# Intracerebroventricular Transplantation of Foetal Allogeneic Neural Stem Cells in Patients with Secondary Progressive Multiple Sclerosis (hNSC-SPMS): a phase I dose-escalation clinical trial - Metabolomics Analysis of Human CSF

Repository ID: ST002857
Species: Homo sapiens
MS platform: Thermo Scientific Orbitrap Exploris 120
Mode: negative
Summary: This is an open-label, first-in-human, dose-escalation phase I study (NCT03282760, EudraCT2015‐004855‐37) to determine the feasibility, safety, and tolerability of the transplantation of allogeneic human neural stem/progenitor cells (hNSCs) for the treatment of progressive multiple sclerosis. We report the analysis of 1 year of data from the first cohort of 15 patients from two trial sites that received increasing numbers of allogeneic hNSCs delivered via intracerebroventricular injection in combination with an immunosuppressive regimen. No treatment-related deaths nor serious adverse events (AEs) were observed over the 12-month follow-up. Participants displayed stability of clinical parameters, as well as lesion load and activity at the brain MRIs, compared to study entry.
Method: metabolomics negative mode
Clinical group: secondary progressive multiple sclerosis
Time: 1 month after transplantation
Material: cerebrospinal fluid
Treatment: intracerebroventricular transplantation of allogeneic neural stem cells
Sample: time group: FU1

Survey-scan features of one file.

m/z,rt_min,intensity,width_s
150.989,2.40,2.4e5,1
669.175,2.40,2.4e5,4
817.158,2.40,2.3e5,4
512.362,2.40,2.0e5,7
156.912,2.40,2.0e5,2
127.897,2.40,1.8e5,4
88.004,2.40,1.6e5,2
160.937,2.40,1.5e5,4
390.039,2.40,1.4e5,3
142.020,2.40,1.4e5,8
612.331,2.40,1.3e5,2
103.040,2.40,2.9e5,6
285.244,2.40,2.3e5,3
648.128,2.40,2.2e5,3
443.260,2.40,2.0e5,2
163.040,2.40,2.0e5,3
298.156,2.40,2.0e5,2
594.376,2.40,1.8e5,2
66.010,2.40,1.4e5,7
407.257,2.41,1.2e6,1
595.102,2.41,6.0e5,2
417.286,2.41,3.3e5,2
228.966,2.41,9.3e5,1
445.085,2.41,9.1e5,2
525.201,2.41,3.3e5,1
94.981,2.41,1.9e5,3
858.092,2.41,1.7e5,1
275.036,2.41,1.3e5,1
157.123,2.41,1.1e5,1
523.116,2.41,1.0e6,1
509.101,2.41,9.9e5,1
302.005,2.41,9.0e5,1
221.121,2.41,3.3e5,2
136.863,2.42,5.4e5,1
531.046,2.42,9.2e5,1
662.056,2.42,8.1e5,1
453.037,2.42,7.6e5,1
232.925,2.42,5.4e5,1
68.996,2.42,5.3e5,3
495.049,2.42,5.0e5,1
364.985,2.42,3.9e5,1
306.961,2.42,3.8e5,1
467.054,2.42,3.2e5,1
645.066,2.42,3.2e5,1
527.020,2.42,2.8e5,2
653.086,2.42,2.3e5,2
467.088,2.42,2.2e5,1
717.996,2.42,2.0e5,2
803.106,2.42,2.0e5,2
821.116,2.42,1.9e5,5
549.290,2.42,1.6e5,2
527.253,2.42,1.2e5,2
387.061,2.43,5.0e5,1
125.900,2.43,3.4e5,12
166.047,2.43,2.3e5,4
822.117,2.43,1.8e5,2
462.116,2.43,8.7e4,2
92.022,2.43,8.0e5,1
80.917,2.43,5.9e5,9
745.191,2.43,5.5e5,3
583.029,2.43,2.6e5,4
506.051,2.43,2.2e5,6
733.174,2.44,5.0e5,4
726.143,2.44,4.0e5,3
317.079,2.44,2.3e5,3
215.033,2.44,1.4e5,2
277.051,2.44,1.1e5,8
250.145,2.44,1.0e6,1
317.072,2.44,7.4e5,3
136.863,2.44,5.6e5,1
300.026,2.44,5.3e5,1
434.320,2.44,5.0e5,4
417.286,2.44,3.8e5,2
751.165,2.44,3.0e5,4
726.178,2.44,2.5e5,4
640.032,2.44,2.2e5,2
92.022,2.45,1.1e6,2
74.991,2.45,9.4e5,3
437.025,2.45,6.2e5,1
241.039,2.45,5.1e5,2
93.001,2.45,3.7e5,3
537.114,2.45,1.8e5,2
772.186,2.45,1.5e5,3
71.014,2.45,1.3e5,6
261.985,2.45,1.1e5,4
599.115,2.45,1.3e6,1
743.194,2.45,1.2e6,4
304.964,2.45,9.5e5,1
378.003,2.45,9.2e5,1
379.000,2.45,6.1e5,1
533.352,2.45,5.7e5,3
226.025,2.45,2.4e5,4
819.137,2.45,1.6e5,2
573.091,2.46,1.1e6,2
745.118,2.46,6.4e5,2
561.035,2.46,4.9e5,3
781.095,2.46,4.8e5,2
483.041,2.46,3.6e5,2
469.283,2.46,2.6e5,10
243.053,2.46,2.6e5,3
156.945,2.46,2.2e5,8
598.081,2.46,2.2e5,2
359.084,2.46,2.0e5,2
611.329,2.46,1.8e5,7
797.126,2.46,1.6e5,3
954.122,2.46,1.5e5,3
944.184,2.46,9.7e4,6
523.062,2.46,1.3e6,1
448.064,2.46,7.6e5,2
503.066,2.46,7.1e5,1
523.116,2.46,7.1e5,2
733.065,2.46,5.7e5,3
445.085,2.46,5.5e5,1
560.039,2.46,4.2e5,2
655.068,2.46,2.2e5,2
576.088,2.46,2.2e5,2
509.261,2.46,2.2e5,3
734.174,2.46,2.1e5,4
773.205,2.46,1.9e5,2
727.180,2.46,1.8e5,3
173.025,2.46,1.4e5,4
885.112,2.46,1.2e5,2
163.040,2.46,1.1e5,6
505.052,2.46,5.1e5,3
136.863,2.46,4.7e5,1
673.563,2.46,4.2e5,1
597.081,2.46,3.4e5,2
844.607,2.46,1.9e5,10
507.049,2.46,1.8e5,3
656.069,2.46,1.7e5,3
127.897,2.46,1.5e5,2
588.342,2.46,1.5e5,8
150.989,2.46,1.4e5,2
527.253,2.46,1.3e5,3
529.466,2.47,1.3e6,1
607.443,2.47,6.1e5,1
633.057,2.47,2.9e5,1
115.004,2.47,1.3e5,2
731.067,2.47,1.0e6,5
299.259,2.47,8.3e5,2
126.905,2.47,5.7e5,3
857.093,2.47,3.9e5,3
888.624,2.47,3.7e5,1
93.020,2.47,3.7e5,1
101.024,2.47,2.4e5,8
135.971,2.47,1.9e5,15
408.269,2.47,1.6e5,10
677.550,2.47,1.5e5,3
112.955,2.47,1.4e5,6
138.860,2.47,1.3e5,6
563.249,2.47,1.2e5,2
135.895,2.48,1.5e5,4
217.854,2.48,1.1e5,6
128.035,2.48,1.1e5,3
433.103,2.48,1.3e6,3
430.103,2.48,1.5e5,2
340.203,2.48,9.7e4,5
735.063,2.48,9.6e4,1
224.804,2.48,9.5e4,6
659.027,2.49,3.8e5,1
316.057,2.49,3.6e5,1
785.053,2.49,2.5e5,1
93.021,2.49,2.0e5,5
932.131,2.49,1.3e5,5
593.122,2.49,1.2e5,7
126.936,2.49,1.1e5,5
160.937,2.49,9.8e4,2
779.517,2.49,9.3e4,6
373.063,2.49,6.7e4,3
559.039,2.49,7.2e5,1
450.093,2.49,7.1e5,2
427.067,2.49,6.7e5,2
306.201,2.49,3.9e5,2
375.025,2.49,3.7e5,2
371.066,2.49,3.1e5,3
317.055,2.49,3.1e5,2
357.068,2.49,2.6e5,1
463.113,2.49,2.3e5,1
301.041,2.49,2.2e5,1
775.201,2.49,2.0e5,2
495.066,2.49,1.7e5,2
583.083,2.49,1.7e5,2
417.322,2.49,1.6e5,5
306.197,2.49,1.6e5,7
405.304,2.49,1.2e5,4
881.083,2.49,1.1e5,3
945.183,2.49,1.0e5,4
509.010,2.49,8.2e4,1
845.635,2.49,7.7e4,2
227.005,2.50,2.6e5,1
471.264,2.50,9.5e4,5
405.286,2.50,8.0e4,5
372.294,2.50,7.8e4,4
481.302,2.50,6.9e4,4
271.228,2.50,2.7e5,2
269.212,2.50,1.7e5,2
649.052,2.50,8.4e4,1
526.203,2.50,1.1e5,5
845.611,2.50,8.9e4,5
493.070,2.51,6.6e5,1
487.034,2.51,3.4e5,1
327.094,2.51,2.5e5,1
510.060,2.51,4.2e5,2
525.059,2.51,2.2e5,1
613.076,2.51,2.0e5,2
562.036,2.51,1.7e5,4
469.293,2.51,1.2e5,5
669.298,2.51,1.0e5,6
159.066,2.51,6.8e4,4
397.254,2.51,6.6e4,3
645.130,2.52,1.2e6,2
391.315,2.52,1.0e6,6
376.297,2.52,9.3e5,6
263.202,2.52,8.7e5,1
357.014,2.52,8.5e5,3
126.905,2.52,5.9e5,10
445.085,2.52,4.1e5,3
259.119,2.52,3.2e5,1
277.130,2.52,3.1e5,1
593.497,2.52,2.5e5,1
226.007,2.52,2.4e5,3
451.057,2.52,2.2e5,3
723.108,2.52,2.1e5,1
341.270,2.52,1.9e5,1
385.146,2.52,1.9e5,1
672.149,2.52,1.9e5,2
307.194,2.52,1.8e5,6
418.344,2.52,1.5e5,5
709.055,2.52,1.2e5,3
284.268,2.52,7.7e4,5
565.109,2.52,7.6e4,2
729.142,2.52,7.4e4,1
240.077,2.52,6.9e4,4
118.927,2.52,1.4e6,4
341.174,2.52,1.1e6,6
555.481,2.52,7.6e5,1
343.171,2.52,4.8e5,5
633.058,2.52,3.8e5,1
573.091,2.52,2.8e5,2
579.125,2.52,2.6e5,2
633.459,2.52,2.1e5,1
307.189,2.52,2.1e5,1
699.579,2.52,1.7e5,1
537.114,2.52,1.7e5,2
275.036,2.52,1.4e5,6
281.249,2.52,1.2e5,5
600.110,2.52,1.2e5,2
321.174,2.52,1.1e5,1
393.296,2.52,1.1e5,5
158.871,2.52,1.1e5,5
597.081,2.53,5.5e5,2
161.914,2.53,1.6e5,6
653.459,2.53,9.6e4,4
306.201,2.53,3.3e5,4
669.121,2.53,3.2e5,2
525.201,2.53,3.1e5,6
705.097,2.53,1.9e5,2
535.413,2.53,1.2e5,4
277.184,2.53,1.1e5,6
897.153,2.53,8.6e4,5
342.173,2.53,8.3e4,5
569.329,2.53,8.2e4,4
221.121,2.54,3.3e5,6
536.381,2.54,2.6e5,6
512.362,2.54,2.3e5,6
805.104,2.54,1.7e5,5
596.102,2.54,1.2e5,2
612.386,2.54,1.0e5,6
614.358,2.54,9.5e4,5
474.388,2.54,9.5e4,5
673.079,2.54,9.4e4,4
171.139,2.54,9.3e4,5
613.560,2.54,9.3e4,1
352.206,2.54,8.9e4,5
160.937,2.54,8.5e4,4
157.087,2.54,7.9e4,4
277.033,2.54,7.6e4,4
393.105,2.54,7.2e4,2
347.244,2.54,1.2e6,1
509.010,2.54,1.9e5,1
329.288,2.54,1.6e5,3
520.393,2.54,1.1e5,7
462.116,2.54,9.5e4,5
403.325,2.54,8.7e4,4
451.291,2.54,8.1e4,5
180.957,2.54,7.0e4,3
575.070,2.55,1.3e6,1
557.059,2.55,1.0e6,1
659.081,2.55,9.6e5,1
567.088,2.55,8.3e5,1
662.056,2.55,7.8e5,1
602.089,2.55,4.7e5,1
716.996,2.55,4.6e5,1
645.066,2.55,2.8e5,1
761.328,2.55,2.6e5,1
539.093,2.55,1.3e5,1
142.020,2.55,1.1e5,5
227.202,2.55,9.8e4,2
549.290,2.55,9.8e4,5
174.887,2.55,9.6e4,4
256.846,2.55,8.8e4,5
213.186,2.55,1.1e6,2
315.058,2.55,4.0e5,1
543.482,2.55,3.9e5,1
575.175,2.55,3.1e5,1
659.027,2.55,3.1e5,2
194.906,2.55,8.0e4,6
537.384,2.55,7.5e4,4
450.297,2.55,7.4e4,3
248.080,2.55,3.9e5,5
660.027,2.55,2.5e5,2
687.578,2.55,1.0e5,2
92.928,2.55,9.3e4,5
201.957,2.55,9.1e4,6
135.042,2.55,6.8e4,4
201.906,2.55,6.7e4,4
649.089,2.56,8.0e5,1
510.060,2.56,7.7e5,1
651.086,2.56,5.0e5,1
487.034,2.56,3.5e5,1
785.053,2.56,2.3e5,2
227.004,2.56,2.0e5,2
676.108,2.56,2.0e5,1
661.025,2.56,1.7e5,2
226.007,2.56,2.8e5,1
451.058,2.56,1.8e5,1
391.020,2.57,1.3e6,1
671.045,2.57,6.9e5,1
553.109,2.57,9.7e5,1
136.863,2.57,6.0e5,5
451.040,2.57,4.6e5,1
120.032,2.57,4.1e5,6
377.004,2.57,3.3e5,1
593.373,2.57,3.2e5,13
251.202,2.57,2.4e5,2
619.102,2.57,2.3e5,1
725.087,2.58,1.2e6,1
285.065,2.58,1.1e6,2
211.046,2.58,8.5e5,1
226.062,2.58,8.3e5,2
227.022,2.58,7.4e5,2
359.047,2.58,6.8e5,2
300.026,2.58,5.9e5,2
74.990,2.58,5.8e5,1
321.063,2.58,5.5e5,1
299.099,2.58,5.2e5,2
433.066,2.58,3.8e5,1
87.009,2.58,2.9e5,6
365.164,2.58,2.8e5,2
180.034,2.58,2.4e5,4
91.021,2.58,1.2e6,1
150.009,2.58,8.2e5,2
112.988,2.58,5.6e5,22
74.991,2.58,5.3e5,1
275.054,2.58,5.2e5,2
374.045,2.58,4.7e5,2
473.385,2.58,4.2e5,3
804.106,2.58,4.0e5,2
509.261,2.58,3.6e5,2
611.384,2.58,3.6e5,2
301.023,2.58,3.2e5,2
449.294,2.58,3.1e5,2
179.035,2.58,2.7e5,3
293.179,2.58,2.3e5,2
147.959,2.58,1.9e5,5
299.259,2.58,1.9e5,3
121.030,2.58,1.7e5,3
157.123,2.58,1.6e5,3
118.016,2.58,1.6e5,4
93.021,2.58,1.4e5,2
617.482,2.59,3.4e5,2
701.594,2.59,3.1e5,3
611.329,2.59,2.1e5,3
169.834,2.59,2.0e5,3
871.163,2.59,1.3e6,2
543.482,2.59,6.9e5,1
595.102,2.59,5.0e5,1
297.244,2.59,4.0e5,2
172.958,2.59,1.8e5,2
869.166,2.59,1.1e6,2
587.339,2.59,4.6e5,3
896.185,2.59,4.1e5,2
283.264,2.59,4.1e5,18
441.263,2.59,3.7e5,2
898.185,2.59,2.7e5,1
953.124,2.59,2.4e5,1
536.381,2.59,2.4e5,2
677.549,2.59,2.0e5,1
446.242,2.59,1.9e5,3
387.097,2.60,1.2e5,4
846.620,2.60,9.3e4,3
525.201,2.60,2.6e5,2
425.071,2.60,2.5e5,6
943.184,2.60,2.0e5,3
669.175,2.60,1.7e5,2
167.837,2.60,1.6e5,1
535.402,2.60,1.4e5,4
160.937,2.60,1.2e5,4
159.942,2.60,9.8e4,9
614.358,2.60,8.7e4,1
